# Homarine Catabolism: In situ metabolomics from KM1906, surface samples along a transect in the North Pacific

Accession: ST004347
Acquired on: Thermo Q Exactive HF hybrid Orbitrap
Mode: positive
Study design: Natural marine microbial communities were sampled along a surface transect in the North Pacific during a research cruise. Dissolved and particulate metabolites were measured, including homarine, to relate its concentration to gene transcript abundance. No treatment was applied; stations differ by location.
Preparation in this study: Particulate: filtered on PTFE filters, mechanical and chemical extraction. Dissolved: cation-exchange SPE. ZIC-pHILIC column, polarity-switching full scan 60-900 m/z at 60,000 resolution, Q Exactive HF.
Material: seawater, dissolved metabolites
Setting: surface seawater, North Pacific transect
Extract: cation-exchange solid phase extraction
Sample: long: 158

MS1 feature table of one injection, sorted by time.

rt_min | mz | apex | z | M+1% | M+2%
0.22 | 131.090 | 2.9e4 | - | - | -
0.22 | 95.069 | 2.7e4 | - | - | -
0.22 | 146.154 | 2.5e4 | - | - | -
0.22 | 208.935 | 2.5e4 | - | - | -
0.22 | 73.040 | 1.9e4 | - | - | -
0.23 | 358.202 | 6.2e4 | - | - | -
0.23 | 358.234 | 3.8e4 | - | - | -
0.23 | 388.212 | 3.3e4 | - | - | -
0.23 | 159.092 | 2.0e4 | - | - | -
0.23 | 170.154 | 1.9e4 | - | - | -
0.23 | 304.248 | 1.7e4 | - | - | -
0.23 | 124.061 | 1.6e4 | - | - | -
0.25 | 186.186 | 3.3e4 | - | - | -
0.25 | 130.065 | 2.8e4 | - | - | -
0.25 | 230.917 | 2.7e4 | - | - | -
0.25 | 158.094 | 2.5e4 | - | - | -
0.25 | 86.080 | 1.6e4 | - | - | -
0.26 | 139.988 | 5.0e4 | - | - | -
0.26 | 195.088 | 4.0e4 | - | - | -
0.28 | 134.064 | 2.7e4 | - | - | -
0.28 | 183.030 | 2.5e4 | - | - | -
0.28 | 371.327 | 2.0e4 | - | - | -
0.30 | 84.081 | 3.2e4 | - | - | -
0.30 | 107.061 | 2.9e4 | - | - | -
0.30 | 159.102 | 2.3e4 | - | - | -
0.30 | 124.112 | 2.1e4 | - | - | -
0.30 | 104.037 | 1.5e4 | - | - | -
0.31 | 84.058 | 2.8e4 | - | - | -
0.31 | 356.280 | 2.4e4 | - | - | -
0.33 | 178.986 | 2.8e4 | - | - | -
0.33 | 147.081 | 1.7e4 | - | - | -
0.33 | 88.022 | 1.7e4 | - | - | -
0.34 | 108.081 | 6.4e4 | - | - | -
0.34 | 113.071 | 2.3e4 | - | - | -
0.34 | 145.134 | 1.7e4 | - | - | -
0.34 | 70.041 | 1.6e4 | - | - | -
0.36 | 227.358 | 2.3e4 | - | - | -
0.36 | 493.328 | 2.2e4 | - | - | -
0.36 | 171.102 | 2.1e4 | - | - | -
0.36 | 158.986 | 1.6e4 | - | - | -
0.37 | 140.107 | 7.6e4 | - | - | -
0.37 | 136.062 | 2.7e4 | - | - | -
0.37 | 191.111 | 2.0e4 | - | - | -
0.37 | 127.075 | 1.8e4 | - | - | -
0.37 | 310.062 | 1.6e4 | - | - | -
0.39 | 318.301 | 1.9e4 | - | - | -
0.39 | 359.205 | 1.8e4 | - | - | -
0.40 | 184.038 | 3.5e4 | - | - | -
0.40 | 413.052 | 2.7e4 | - | - | -
0.40 | 141.984 | 2.4e4 | - | - | -
0.40 | 181.122 | 1.8e4 | - | - | -
0.40 | 262.238 | 1.8e4 | - | - | -
0.40 | 249.185 | 1.8e4 | - | - | -
0.42 | 136.112 | 2.7e4 | - | - | -
0.42 | 165.139 | 2.1e4 | - | - | -
0.42 | 399.892 | 1.9e4 | - | - | -
0.42 | 160.023 | 1.7e4 | - | - | -
0.42 | 447.348 | 1.6e4 | - | - | -
0.42 | 250.892 | 1.6e4 | - | - | -
0.42 | 382.083 | 1.6e4 | - | - | -
0.44 | 195.123 | 2.7e4 | - | - | -
0.44 | 72.045 | 1.5e4 | - | - | -
0.45 | 383.114 | 1.9e4 | - | - | -
0.45 | 262.144 | 1.7e4 | - | - | -
0.47 | 243.055 | 4.1e4 | - | - | -
0.47 | 227.353 | 1.8e4 | - | - | -
0.48 | 166.975 | 2.6e4 | - | - | -
0.48 | 275.278 | 1.8e4 | - | - | -
0.48 | 240.171 | 1.6e4 | - | - | -
0.50 | 314.148 | 2.9e4 | - | - | -
0.50 | 382.877 | 2.0e4 | - | - | -
0.50 | 154.086 | 1.7e4 | - | - | -
0.50 | 153.077 | 1.6e4 | - | - | -
0.50 | 316.285 | 1.6e4 | - | - | -
0.51 | 255.075 | 4.3e4 | - | - | -
0.51 | 230.916 | 2.4e4 | - | - | -
0.51 | 208.170 | 1.9e4 | - | - | -
0.51 | 359.054 | 1.9e4 | - | - | -
0.51 | 140.011 | 1.7e4 | - | - | -
0.51 | 193.095 | 1.6e4 | - | - | -
0.51 | 124.039 | 1.5e4 | - | - | -
0.51 | 240.233 | 1.5e4 | - | - | -
0.53 | 258.086 | 1.7e4 | - | - | -
0.53 | 142.159 | 1.6e4 | - | - | -
0.53 | 268.155 | 1.5e4 | - | - | -
0.53 | 537.167 | 1.5e4 | - | - | -
0.55 | 174.132 | 1.6e4 | - | - | -
0.56 | 125.082 | 2.0e4 | - | - | -
0.56 | 146.154 | 1.7e4 | - | - | -
0.56 | 284.295 | 1.5e4 | - | - | -
0.58 | 131.107 | 1.8e4 | - | - | -
0.58 | 164.067 | 1.7e4 | - | - | -
0.59 | 353.937 | 3.6e4 | - | - | -
0.59 | 384.146 | 2.6e4 | - | - | -
0.59 | 473.114 | 1.8e4 | - | - | -
0.61 | 399.891 | 2.0e4 | - | - | -
0.61 | 180.102 | 1.7e4 | - | - | -
0.61 | 160.153 | 1.7e4 | - | - | -
0.63 | 227.349 | 2.0e4 | - | - | -
0.63 | 252.025 | 1.7e4 | - | - | -
0.64 | 151.112 | 2.3e4 | - | - | -
0.64 | 157.122 | 1.9e4 | - | - | -
0.64 | 251.985 | 1.6e4 | - | - | -
0.66 | 256.059 | 3.0e4 | - | - | -
0.66 | 467.120 | 2.2e4 | - | - | -
0.66 | 234.134 | 1.5e4 | - | - | -
0.69 | 104.037 | 2.1e4 | - | - | -
0.69 | 249.185 | 1.5e4 | - | - | -
0.69 | 100.040 | 1.5e4 | - | - | -
0.72 | 417.051 | 2.2e4 | - | - | -
0.74 | 339.088 | 3.6e4 | - | - | -
0.74 | 158.097 | 1.9e4 | - | - | -
0.75 | 256.166 | 2.7e4 | - | - | -
0.75 | 356.989 | 2.7e4 | - | - | -
0.75 | 344.076 | 1.5e4 | - | - | -
0.77 | 251.223 | 1.9e4 | - | - | -
0.77 | 112.112 | 1.7e4 | - | - | -
0.78 | 334.945 | 2.0e4 | - | - | -
0.78 | 227.346 | 1.9e4 | - | - | -
0.80 | 193.134 | 2.4e4 | - | - | -
0.80 | 186.149 | 1.6e4 | - | - | -
0.80 | 399.347 | 1.6e4 | - | - | -
0.82 | 216.095 | 4.6e4 | - | - | -
0.82 | 306.181 | 1.9e4 | - | - | -
0.82 | 478.866 | 1.9e4 | - | - | -
0.82 | 416.374 | 1.7e4 | - | - | -
0.82 | 198.149 | 1.7e4 | - | - | -
0.83 | 84.057 | 2.0e4 | - | - | -
0.83 | 413.052 | 2.0e4 | - | - | -
0.83 | 147.081 | 1.9e4 | - | - | -
0.83 | 437.346 | 1.9e4 | - | - | -
0.85 | 126.066 | 1.6e4 | - | - | -
0.85 | 124.040 | 1.5e4 | - | - | -
0.86 | 340.349 | 1.8e4 | - | - | -
0.86 | 156.102 | 1.6e4 | - | - | -
0.88 | 342.108 | 6.8e4 | - | - | -
0.88 | 172.133 | 1.8e4 | - | - | -
0.88 | 115.076 | 1.7e4 | - | - | -
0.89 | 84.058 | 2.9e4 | - | - | -
0.89 | 338.056 | 2.5e4 | - | - | -
0.89 | 227.343 | 2.0e4 | - | - | -
0.91 | 258.280 | 1.7e4 | - | - | -
0.91 | 113.060 | 1.6e4 | - | - | -
0.92 | 360.181 | 2.1e4 | - | - | -
0.92 | 288.254 | 1.7e4 | - | - | -
0.94 | 65.027 | 1.9e4 | - | - | -
0.94 | 188.128 | 1.7e4 | - | - | -
0.94 | 356.280 | 1.6e4 | - | - | -
0.94 | 196.081 | 1.6e4 | - | - | -
0.94 | 143.118 | 1.6e4 | - | - | -
0.96 | 304.248 | 1.9e4 | - | - | -
0.97 | 244.264 | 2.9e4 | - | - | -
0.97 | 100.040 | 1.9e4 | - | - | -
0.99 | 155.107 | 1.9e4 | - | - | -
1.00 | 420.332 | 1.9e4 | - | - | -
1.00 | 209.013 | 1.5e4 | - | - | -
1.00 | 168.158 | 1.5e4 | - | - | -
1.00 | 148.039 | 1.5e4 | - | - | -
1.05 | 212.033 | 4.1e4 | - | - | -
1.05 | 482.406 | 1.7e4 | - | - | -
1.08 | 322.910 | 2.0e4 | - | - | -
1.11 | 359.205 | 1.6e4 | - | - | -
1.13 | 363.088 | 1.5e4 | - | - | -
1.14 | 170.154 | 1.7e4 | - | - | -
1.14 | 302.306 | 1.7e4 | - | - | -
1.16 | 318.028 | 4.8e4 | - | - | -
1.16 | 227.337 | 1.9e4 | - | - | -
1.16 | 249.185 | 1.7e4 | - | - | -
1.16 | 355.935 | 1.6e4 | - | - | -
1.17 | 141.114 | 7.6e4 | - | - | -
1.17 | 120.056 | 2.2e4 | - | - | -
1.17 | 77.039 | 1.9e4 | - | - | -
1.19 | 85.051 | 1.7e4 | - | - | -
1.19 | 382.130 | 1.7e4 | - | - | -
1.19 | 397.166 | 1.6e4 | - | - | -
1.19 | 447.347 | 1.5e4 | - | - | -
1.19 | 360.988 | 1.5e4 | - | - | -
1.21 | 157.122 | 2.1e4 | - | - | -
1.21 | 166.050 | 1.9e4 | - | - | -
1.21 | 183.169 | 1.8e4 | - | - | -
1.21 | 104.107 | 1.6e4 | - | - | -
1.22 | 93.041 | 5.6e4 | - | - | -
1.22 | 198.128 | 3.2e4 | - | - | -
1.22 | 133.064 | 1.9e4 | - | - | -
1.22 | 399.395 | 1.8e4 | - | - | -
1.22 | 209.013 | 1.7e4 | - | - | -
1.22 | 209.154 | 1.7e4 | - | - | -
1.22 | 306.181 | 1.5e4 | - | - | -
1.24 | 112.112 | 1.8e4 | - | - | -
1.24 | 172.097 | 1.6e4 | - | - | -
1.24 | 272.150 | 1.5e4 | - | - | -
1.27 | 123.041 | 1.8e4 | - | - | -
1.27 | 216.067 | 1.8e4 | - | - | -
1.27 | 148.039 | 1.5e4 | - | - | -
1.28 | 400.888 | 6.4e4 | - | - | -
1.28 | 141.984 | 1.7e4 | - | - | -
1.28 | 506.041 | 1.6e4 | - | - | -
1.30 | 474.894 | 2.9e4 | - | - | -
1.30 | 304.248 | 2.0e4 | - | - | -
1.30 | 270.038 | 1.8e4 | - | - | -
1.30 | 226.211 | 1.5e4 | - | - | -
1.33 | 188.027 | 2.0e4 | - | - | -
1.33 | 262.144 | 2.0e4 | - | - | -
1.33 | 172.133 | 1.6e4 | - | - | -
1.38 | 95.019 | 1.8e4 | - | - | -
1.38 | 278.212 | 1.7e4 | - | - | -
1.38 | 334.311 | 1.5e4 | - | - | -
1.39 | 399.109 | 2.3e4 | - | - | -
1.39 | 663.455 | 1.9e4 | - | - | -
1.39 | 152.128 | 1.8e4 | - | - | -
1.41 | 416.374 | 1.5e4 | - | - | -
1.42 | 335.011 | 6.3e4 | - | - | -
1.42 | 480.158 | 5.2e4 | - | - | -
1.42 | 702.214 | 4.9e4 | 1 | 37 | 40
1.42 | 629.196 | 3.9e4 | - | - | -
1.42 | 536.166 | 3.5e4 | - | - | -
1.42 | 318.301 | 1.7e4 | - | - | -
1.42 | 419.993 | 1.6e4 | - | - | -
1.42 | 357.099 | 1.6e4 | - | - | -
1.44 | 708.512 | 6.9e4 | 1 | 44 | -
1.44 | 554.177 | 5.8e4 | 1 | 57 | 41
1.44 | 588.503 | 5.3e4 | 1 | 39 | -
1.44 | 628.195 | 5.0e4 | - | - | -
1.44 | 647.459 | 4.6e4 | 1 | 43 | -
1.44 | 535.439 | 3.3e4 | - | - | -
1.44 | 391.074 | 2.9e4 | - | - | -
1.44 | 776.234 | 2.8e4 | 1 | 61 | -
1.44 | 463.131 | 2.8e4 | - | - | -
1.44 | 297.083 | 2.6e4 | - | - | -
1.44 | 84.058 | 2.2e4 | - | - | -
1.44 | 383.114 | 2.2e4 | - | - | -
1.44 | 385.948 | 2.2e4 | - | - | -
1.45 | 389.112 | 4.7e4 | - | - | -
1.45 | 223.064 | 3.7e4 | - | - | -
1.45 | 680.481 | 3.3e4 | - | - | -
1.45 | 573.467 | 2.9e4 | - | - | -
1.45 | 563.473 | 2.8e4 | - | - | -
1.45 | 371.102 | 2.5e4 | - | - | -
1.45 | 406.139 | 2.2e4 | - | - | -
1.45 | 431.385 | 2.0e4 | - | - | -
1.47 | 684.204 | 3.1e4 | 1 | 64 | -
1.47 | 681.484 | 2.6e4 | - | - | -
1.47 | 312.041 | 2.6e4 | - | - | -
1.47 | 126.075 | 1.8e4 | - | - | -
1.48 | 610.185 | 4.0e4 | 1 | 54 | -
1.48 | 84.058 | 3.2e4 | - | - | -
1.48 | 297.042 | 2.4e4 | - | - | -
1.48 | 382.877 | 2.2e4 | - | - | -
1.48 | 117.066 | 1.7e4 | - | - | -
1.50 | 473.265 | 5.5e4 | 1 | 29 | -
1.50 | 488.301 | 4.7e4 | - | - | -
1.50 | 123.041 | 2.4e4 | - | - | -
1.50 | 329.005 | 2.1e4 | - | - | -
1.50 | 327.009 | 2.0e4 | - | - | -
1.50 | 141.091 | 1.7e4 | - | - | -
1.50 | 758.221 | 1.6e4 | - | - | -
1.52 | 364.197 | 7.3e4 | - | - | -
1.52 | 119.086 | 5.9e4 | - | - | -
1.52 | 281.139 | 3.4e4 | - | - | -
1.52 | 134.064 | 2.9e4 | - | - | -
1.52 | 307.097 | 1.5e4 | - | - | -
1.52 | 537.167 | 1.5e4 | - | - | -
1.53 | 280.176 | 4.0e4 | - | - | -
1.53 | 438.380 | 2.3e4 | - | - | -
1.53 | 475.298 | 2.1e4 | - | - | -
1.53 | 249.185 | 1.7e4 | - | - | -
1.55 | 262.238 | 1.9e4 | - | - | -
1.56 | 322.187 | 3.6e4 | - | - | -
1.56 | 294.155 | 3.0e4 | - | - | -
1.56 | 493.328 | 2.2e4 | - | - | -
1.56 | 211.170 | 2.0e4 | - | - | -
1.56 | 228.106 | 2.0e4 | - | - | -
1.56 | 227.201 | 1.8e4 | - | - | -
1.56 | 256.191 | 1.7e4 | - | - | -
1.58 | 264.144 | 7.4e4 | - | - | -
1.58 | 223.097 | 6.7e4 | - | - | -
1.58 | 91.042 | 5.6e4 | - | - | -
1.58 | 195.138 | 5.5e4 | - | - | -
1.58 | 233.175 | 4.1e4 | - | - | -
1.58 | 283.165 | 3.5e4 | - | - | -
1.58 | 537.396 | 2.0e4 | - | - | -
1.58 | 90.111 | 1.7e4 | - | - | -
1.59 | 261.121 | 7.1e4 | - | - | -
1.59 | 292.223 | 6.6e4 | - | - | -
1.59 | 227.103 | 5.4e4 | - | - | -
1.59 | 258.207 | 3.8e4 | - | - | -
1.59 | 293.196 | 3.7e4 | - | - | -
1.59 | 105.043 | 3.1e4 | - | - | -
1.59 | 277.129 | 3.1e4 | - | - | -
1.59 | 279.181 | 2.8e4 | - | - | -
1.59 | 308.207 | 2.5e4 | - | - | -
1.59 | 185.154 | 2.4e4 | - | - | -
1.59 | 261.153 | 2.0e4 | - | - | -
1.59 | 314.233 | 1.9e4 | - | - | -
1.59 | 168.158 | 1.8e4 | - | - | -
1.59 | 382.130 | 1.7e4 | - | - | -
1.59 | 160.153 | 1.7e4 | - | - | -
1.61 | 157.123 | 5.7e4 | - | - | -
1.61 | 316.189 | 5.6e4 | - | - | -
1.61 | 171.138 | 5.5e4 | - | - | -
1.61 | 335.979 | 5.1e4 | - | - | -
1.61 | 328.223 | 5.0e4 | - | - | -
1.61 | 213.149 | 4.5e4 | - | - | -
1.61 | 310.223 | 3.5e4 | - | - | -
1.61 | 84.057 | 3.3e4 | - | - | -
1.61 | 250.165 | 3.2e4 | - | - | -
1.61 | 258.054 | 2.9e4 | - | - | -
1.61 | 304.176 | 2.1e4 | - | - | -
1.61 | 228.150 | 2.0e4 | - | - | -
1.61 | 219.159 | 2.0e4 | - | - | -
1.61 | 208.181 | 1.7e4 | - | - | -
1.62 | 354.099 | 6.3e4 | - | - | -
1.62 | 216.160 | 5.7e4 | - | - | -
1.62 | 287.179 | 3.8e4 | - | - | -
1.62 | 396.917 | 3.3e4 | - | - | -
1.62 | 296.207 | 3.2e4 | - | - | -
1.62 | 172.170 | 3.2e4 | - | - | -
1.62 | 266.160 | 2.5e4 | - | - | -
1.62 | 250.202 | 2.1e4 | - | - | -
1.62 | 177.128 | 2.0e4 | - | - | -
1.62 | 294.228 | 1.8e4 | - | - | -
1.64 | 181.123 | 7.7e4 | - | - | -
1.64 | 183.078 | 6.9e4 | - | - | -
1.64 | 280.212 | 6.8e4 | - | - | -
1.64 | 230.175 | 6.5e4 | - | - | -
1.64 | 185.118 | 5.9e4 | - | - | -
1.64 | 209.154 | 4.8e4 | - | - | -
1.64 | 77.039 | 4.3e4 | - | - | -
1.64 | 159.031 | 4.3e4 | - | - | -
1.64 | 199.133 | 3.7e4 | - | - | -
1.64 | 244.155 | 3.4e4 | - | - | -
1.64 | 249.170 | 3.2e4 | - | - | -
1.64 | 272.143 | 3.2e4 | - | - | -
1.64 | 261.110 | 2.8e4 | - | - | -
1.64 | 258.170 | 2.8e4 | - | - | -
1.64 | 234.170 | 2.4e4 | - | - | -
1.64 | 282.170 | 2.4e4 | - | - | -
1.64 | 391.961 | 2.4e4 | - | - | -
1.64 | 153.128 | 2.2e4 | - | - | -
1.64 | 316.212 | 1.9e4 | - | - | -
1.64 | 254.139 | 1.9e4 | - | - | -
1.65 | 313.997 | 6.2e4 | - | - | -
1.65 | 192.138 | 5.5e4 | - | - | -
1.65 | 165.091 | 5.3e4 | - | - | -
1.65 | 288.181 | 3.4e4 | - | - | -
1.65 | 209.117 | 3.3e4 | - | - | -
1.65 | 324.238 | 2.5e4 | - | - | -
1.65 | 299.233 | 2.4e4 | - | - | -
1.65 | 271.202 | 2.4e4 | - | - | -
1.65 | 269.148 | 2.3e4 | - | - | -
1.65 | 282.191 | 2.3e4 | - | - | -
1.65 | 216.123 | 2.3e4 | - | - | -
1.65 | 246.134 | 1.9e4 | - | - | -
1.67 | 191.164 | 6.5e4 | - | - | -
1.67 | 171.102 | 6.5e4 | - | - | -
1.67 | 309.227 | 6.5e4 | - | - | -
1.67 | 266.196 | 5.7e4 | - | - | -
1.67 | 211.133 | 4.4e4 | - | - | -
1.67 | 250.051 | 4.2e4 | - | - | -
1.67 | 109.065 | 4.0e4 | - | - | -
1.67 | 326.254 | 3.8e4 | - | - | -
1.67 | 235.081 | 2.9e4 | - | - | -
1.67 | 140.011 | 1.9e4 | - | - | -
1.67 | 221.154 | 1.8e4 | - | - | -
1.67 | 193.134 | 1.8e4 | - | - | -
1.68 | 111.081 | 7.5e4 | - | - | -
1.68 | 252.217 | 6.5e4 | - | - | -
1.68 | 188.128 | 6.1e4 | - | - | -
1.68 | 123.081 | 6.1e4 | - | - | -
1.68 | 272.186 | 5.9e4 | - | - | -
1.68 | 225.149 | 3.6e4 | - | - | -
1.68 | 125.096 | 3.6e4 | - | - | -
1.68 | 254.175 | 3.3e4 | - | - | -
1.68 | 131.107 | 3.1e4 | - | - | -
1.68 | 149.096 | 2.9e4 | - | - | -
1.68 | 113.060 | 2.8e4 | - | - | -
1.68 | 223.133 | 2.6e4 | - | - | -
1.68 | 237.149 | 2.6e4 | - | - | -
1.68 | 203.107 | 2.3e4 | - | - | -
1.68 | 397.141 | 2.3e4 | - | - | -
1.70 | 237.091 | 5.6e4 | - | - | -
1.70 | 268.212 | 4.4e4 | - | - | -
1.70 | 197.117 | 3.9e4 | - | - | -
1.70 | 332.186 | 2.8e4 | - | - | -
1.70 | 137.096 | 2.8e4 | - | - | -
1.70 | 187.097 | 2.8e4 | - | - | -
1.70 | 274.165 | 2.6e4 | - | - | -
1.70 | 202.180 | 2.5e4 | - | - | -
1.70 | 82.066 | 2.1e4 | - | - | -
1.72 | 112.062 | 6.5e4 | - | - | -
1.72 | 101.097 | 6.1e4 | - | - | -
1.72 | 115.076 | 6.0e4 | - | - | -
1.72 | 235.181 | 5.7e4 | - | - | -
1.72 | 255.159 | 5.6e4 | - | - | -
1.72 | 288.290 | 5.5e4 | - | - | -
1.72 | 97.065 | 5.4e4 | - | - | -
1.72 | 98.985 | 5.2e4 | - | - | -
1.72 | 300.160 | 5.1e4 | - | - | -
1.72 | 255.102 | 4.7e4 | - | - | -
1.72 | 199.170 | 4.6e4 | - | - | -
